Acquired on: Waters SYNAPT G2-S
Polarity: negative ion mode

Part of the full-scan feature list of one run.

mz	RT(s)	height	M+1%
474.287	213	3.0e2	-
378.276	213	2.7e2	-
433.191	213	2.7e2	-
489.281	213	2.7e2	-
310.148	213	2.4e2	-
229.145	213	2.4e2	-
250.148	213	2.2e2	-
240.025	213	2.2e2	-
321.174	213	2.1e2	-
367.158	213	2.1e2	-
544.318	216	3.7e2	-
342.200	216	3.5e2	-
413.235	216	3.1e2	-
295.176	216	3.0e2	-
313.107	216	2.5e2	-
341.270	216	2.3e2	-
185.082	216	2.3e2	-
286.145	216	2.1e2	-
113.926	216	2.1e2	-
298.247	216	2.1e2	-
299.200	216	2.0e2	-
363.221	219	3.2e2	-
145.931	219	3.1e2	-
328.184	219	3.1e2	-
377.163	219	2.7e2	-
201.114	219	2.6e2	-
309.207	219	2.4e2	-
433.334	219	2.4e2	-
380.162	219	2.2e2	-
409.243	219	2.1e2	-
738.486	219	1.8e2	-
466.308	222	6.4e2	-
408.192	222	4.4e2	-
327.257	222	3.3e2	-
323.166	222	3.2e2	-
322.214	222	3.2e2	-
391.253	222	2.7e2	-
269.139	222	2.6e2	-
202.030	222	2.6e2	-
279.126	222	2.2e2	-
655.441	222	2.1e2	-
381.194	225	6.7e2	-
612.394	225	3.7e2	-
499.365	225	3.6e2	-
341.143	225	3.3e2	-
179.037	225	2.5e2	-
283.970	225	2.2e2	-
506.340	225	2.2e2	-
136.892	225	2.1e2	-
395.177	225	2.1e2	-
458.320	225	2.0e2	-
792.494	228	4.5e2	-
144.923	228	4.3e2	-
475.175	228	3.9e2	-
455.249	228	3.4e2	-
223.134	228	3.4e2	-
220.147	228	3.4e2	-
397.163	228	3.1e2	-
285.243	228	2.7e2	-
355.286	228	2.6e2	-
449.314	228	2.6e2	-
569.305	228	2.6e2	-
208.987	228	2.5e2	-
171.984	228	2.5e2	-
124.041	228	2.2e2	-
488.307	228	2.1e2	-
243.179	228	1.9e2	-
220.179	228	1.5e2	-
950.677	231	4.3e2	-
394.176	231	3.2e2	-
516.335	231	2.8e2	-
449.295	231	2.8e2	-
186.113	231	2.8e2	-
612.399	231	2.7e2	-
545.317	231	2.6e2	-
345.141	231	2.5e2	-
333.263	231	2.4e2	-
238.931	231	2.4e2	-
200.964	231	2.4e2	-
465.173	231	2.1e2	-
272.232	231	2.0e2	-
223.099	231	2.0e2	-
294.951	236	6.4e2	-
258.051	236	3.3e2	-
263.131	236	3.2e2	-
281.142	236	3.1e2	-
231.932	236	3.0e2	-
571.349	236	2.9e2	-
269.249	236	2.7e2	-
492.348	236	2.7e2	-
469.285	236	2.6e2	-
167.107	236	2.5e2	-
143.988	236	2.4e2	-
367.216	236	2.4e2	-
368.237	236	2.4e2	-
382.250	236	2.2e2	-
383.153	236	1.9e2	-
617.357	239	4.3e2	-
333.136	239	4.2e2	-
331.122	239	3.0e2	-
963.662	239	2.9e2	-
323.219	239	2.8e2	-
291.081	239	2.6e2	-
211.134	239	2.6e2	-
102.957	239	2.6e2	-
467.307	239	2.6e2	-
239.067	239	2.6e2	-
572.348	239	2.5e2	-
251.165	239	2.3e2	-
283.228	239	2.1e2	-
627.410	239	1.8e2	-
1065.655	242	3.7e2	-
229.090	242	3.6e2	-
267.157	242	3.2e2	-
298.130	242	2.8e2	-
151.039	242	2.6e2	-
585.366	242	2.5e2	-
329.234	242	2.4e2	-
243.161	242	2.3e2	-
130.992	242	2.1e2	-
381.266	242	1.8e2	-
641.429	242	1.7e2	-
184.025	242	1.5e2	-
477.327	245	5.4e2	-
351.252	245	4.1e2	-
463.310	245	3.7e2	-
171.103	245	3.5e2	-
369.174	245	2.9e2	-
471.334	245	2.9e2	-
152.035	245	2.7e2	-
441.302	245	2.7e2	-
497.336	245	2.6e2	-
367.286	245	2.4e2	-
297.171	245	2.2e2	-
299.187	245	2.2e2	-
529.305	245	1.9e2	-
599.385	245	1.8e2	-
498.308	248	3.0e2	-
267.233	248	2.9e2	-
493.365	248	2.6e2	-
240.027	248	2.6e2	-
275.166	248	2.3e2	-
215.166	248	2.3e2	-
168.923	248	2.2e2	-
327.266	248	1.7e2	-
285.246	248	1.6e2	-
793.506	251	6.6e2	43
398.233	251	3.3e2	-
669.460	251	3.1e2	-
473.309	254	4.4e2	-
293.142	254	3.0e2	-
395.317	254	2.9e2	-
128.035	254	2.7e2	-
481.333	254	2.6e2	-
142.980	254	2.6e2	-
157.931	254	2.2e2	-
411.241	254	2.1e2	-
412.193	257	5.6e2	-
505.357	257	3.8e2	-
166.955	257	2.4e2	-
357.164	260	4.4e2	-
429.152	260	3.0e2	-
323.222	260	2.9e2	-
181.052	260	2.8e2	-
383.354	260	2.6e2	-
1032.585	260	2.4e2	-
293.212	260	2.2e2	-
138.103	260	2.1e2	-
964.656	260	1.9e2	-
839.487	265	5.2e2	-
369.302	265	3.6e2	-
316.948	265	3.2e2	-
166.033	265	2.6e2	-
492.345	265	2.5e2	-
377.162	265	2.1e2	-
287.150	265	2.0e2	-
309.207	265	1.9e2	-
600.379	268	4.2e2	-
363.221	268	2.9e2	-
383.318	268	2.9e2	-
290.140	268	2.6e2	-
441.203	268	2.5e2	-
263.166	268	2.4e2	-
231.932	268	2.3e2	-
514.325	268	2.3e2	-
281.139	268	2.2e2	-
176.959	268	1.8e2	-
519.373	271	4.0e2	-
485.349	271	3.8e2	-
249.033	271	2.8e2	-
455.252	271	2.5e2	-
423.160	271	2.0e2	-
251.132	271	2.0e2	-
223.028	274	5.1e2	-
485.281	274	2.9e2	-
579.244	274	2.3e2	-
196.987	274	2.2e2	-
298.131	274	2.2e2	-
534.391	274	2.1e2	-
489.276	274	1.9e2	-
489.306	274	1.7e2	-
397.333	277	4.0e2	-
337.238	277	3.6e2	-
614.396	277	2.9e2	-
225.150	277	2.7e2	-
402.164	277	2.5e2	-
239.093	277	1.9e2	-
328.186	280	3.6e2	-
313.105	280	3.1e2	-
257.045	280	2.4e2	-
220.147	280	2.4e2	-
382.200	280	2.2e2	-
380.164	280	2.0e2	-
599.381	280	1.9e2	-
780.484	283	4.8e2	-
371.245	283	3.6e2	-
262.075	283	2.1e2	-
832.511	286	4.7e2	-
533.387	286	4.0e2	-
267.197	286	2.7e2	-
187.135	286	2.6e2	-
323.124	286	2.6e2	-
196.062	289	3.4e2	-
187.041	289	2.6e2	-
199.026	289	2.1e2	-
209.095	294	3.0e2	-
179.036	294	2.8e2	-
354.148	294	2.7e2	-
212.979	294	2.3e2	-
327.218	294	2.3e2	-
129.975	294	2.3e2	-
293.953	294	2.1e2	-
151.040	294	1.9e2	-
391.252	294	1.8e2	-
144.983	297	2.5e2	-
354.204	297	2.5e2	-
197.155	297	2.1e2	-
156.981	297	2.1e2	-
235.926	297	2.0e2	-
267.092	297	1.8e2	-
479.374	300	3.7e2	-
229.145	300	2.9e2	-
295.157	300	2.8e2	-
245.085	300	2.7e2	-
113.926	300	2.5e2	-
695.321	300	2.4e2	-
146.986	300	2.2e2	-
393.233	300	2.1e2	-
152.036	303	2.8e2	-
413.233	303	2.2e2	-
323.154	303	2.0e2	-
565.326	303	1.9e2	-
738.487	306	3.0e2	-
225.150	306	2.7e2	-
411.241	306	2.3e2	-
218.983	309	2.9e2	-
413.194	309	2.7e2	-
441.302	309	2.6e2	-
405.268	309	2.4e2	-
253.083	309	2.0e2	-
213.113	309	1.8e2	-
331.123	312	3.7e2	-
194.083	312	3.1e2	-
310.150	312	2.6e2	-
489.302	312	2.1e2	-
367.216	315	3.3e2	-
968.666	315	3.3e2	-
572.349	315	3.0e2	-
951.678	315	3.0e2	-
1032.586	315	2.9e2	-
365.156	315	2.6e2	-
285.133	315	2.2e2	-
655.424	318	3.2e2	-
179.073	318	2.9e2	-
223.099	318	2.7e2	-
243.179	318	2.4e2	-
167.107	318	2.0e2	-
941.494	323	6.4e2	67
792.502	323	5.6e2	-
1043.685	323	4.6e2	-
313.176	323	4.0e2	-
245.984	323	3.8e2	-
627.456	323	3.8e2	-
660.402	323	3.4e2	-
648.373	323	3.1e2	-
251.131	323	2.9e2	-
628.461	323	2.9e2	-
283.155	323	2.3e2	-
367.286	323	2.1e2	-
255.161	323	1.9e2	-
697.490	326	4.0e2	-
162.893	326	3.2e2	-
199.097	326	3.0e2	-
473.310	326	2.6e2	-
378.157	326	2.4e2	-
347.117	329	3.4e2	-
136.863	329	3.1e2	-
299.188	329	2.8e2	-
209.154	329	2.1e2	-
287.187	332	2.8e2	-
943.649	332	2.8e2	-
171.983	332	2.3e2	-
208.026	332	2.2e2	-
411.349	335	3.7e2	-
142.980	335	2.9e2	-
395.317	335	2.9e2	-
201.038	335	2.7e2	-
168.924	335	2.6e2	-
237.079	338	2.8e2	-
131.012	338	2.7e2	-
134.047	338	2.3e2	-
726.389	341	4.0e2	-
161.013	341	3.2e2	-
369.174	341	2.6e2	-
197.155	341	2.2e2	-
222.041	341	2.1e2	-
758.501	344	6.6e2	34
239.067	344	3.4e2	-
545.317	344	3.0e2	-
100.926	347	4.4e2	-
612.315	347	4.0e2	-
335.228	347	3.8e2	-
499.366	347	2.4e2	-
193.089	347	2.3e2	-
585.365	347	2.1e2	-
820.517	352	4.6e2	-
281.141	352	3.3e2	-
236.909	352	2.9e2	-
527.318	355	3.4e2	-
267.196	355	3.2e2	-
293.141	355	3.0e2	-
727.393	355	2.9e2	-
160.893	355	2.6e2	-
208.986	355	2.4e2	-
153.973	355	2.2e2	-
290.142	355	2.1e2	-
894.554	358	4.7e2	-
281.176	358	3.6e2	-
267.156	358	3.6e2	-
114.989	358	2.8e2	-
600.385	358	2.8e2	-
159.893	358	2.5e2	-
848.544	358	2.4e2	-
429.155	358	2.1e2	-
335.191	361	4.2e2	-
412.193	361	4.0e2	-
287.224	361	3.2e2	-
683.425	361	2.9e2	-
196.902	361	2.7e2	-
229.144	361	2.6e2	-
286.144	361	2.5e2	-
666.061	361	2.4e2	-
222.041	361	2.1e2	-
207.069	364	6.1e2	-
337.168	364	4.7e2	-
505.356	364	4.6e2	-
449.295	364	4.4e2	-
383.354	364	4.3e2	-
219.103	364	4.3e2	-
627.456	364	3.7e2	-
410.163	364	3.2e2	-
291.080	364	3.1e2	-
365.236	364	2.7e2	-
424.178	364	2.6e2	-
516.335	364	2.6e2	-
817.536	364	2.4e2	-
523.335	364	2.4e2	-
211.134	364	2.4e2	-
308.154	364	2.4e2	-
379.215	364	2.3e2	-
443.304	364	2.2e2	-
321.172	364	2.0e2	-
395.262	367	5.4e2	-
283.192	367	4.4e2	-
328.185	367	4.1e2	-
432.198	367	4.0e2	-
101.934	367	3.9e2	-
212.911	367	3.3e2	-
405.267	367	3.2e2	-
258.052	367	3.1e2	-
485.349	367	3.0e2	-
179.037	367	2.9e2	-
342.199	367	2.8e2	-
411.241	367	2.6e2	-
249.033	367	2.5e2	-
327.257	367	2.4e2	-
251.131	367	2.1e2	-
381.192	370	2.9e2	-
391.253	370	2.8e2	-
785.518	373	4.0e2	-
1190.763	373	2.9e2	-
210.041	373	2.4e2	-
788.985	376	5.2e2	-
655.425	376	5.0e2	-
772.488	376	3.5e2	-
285.207	376	3.5e2	-
489.301	376	3.2e2	-
322.215	376	2.8e2	-
377.086	376	2.8e2	-
369.302	376	2.4e2	-
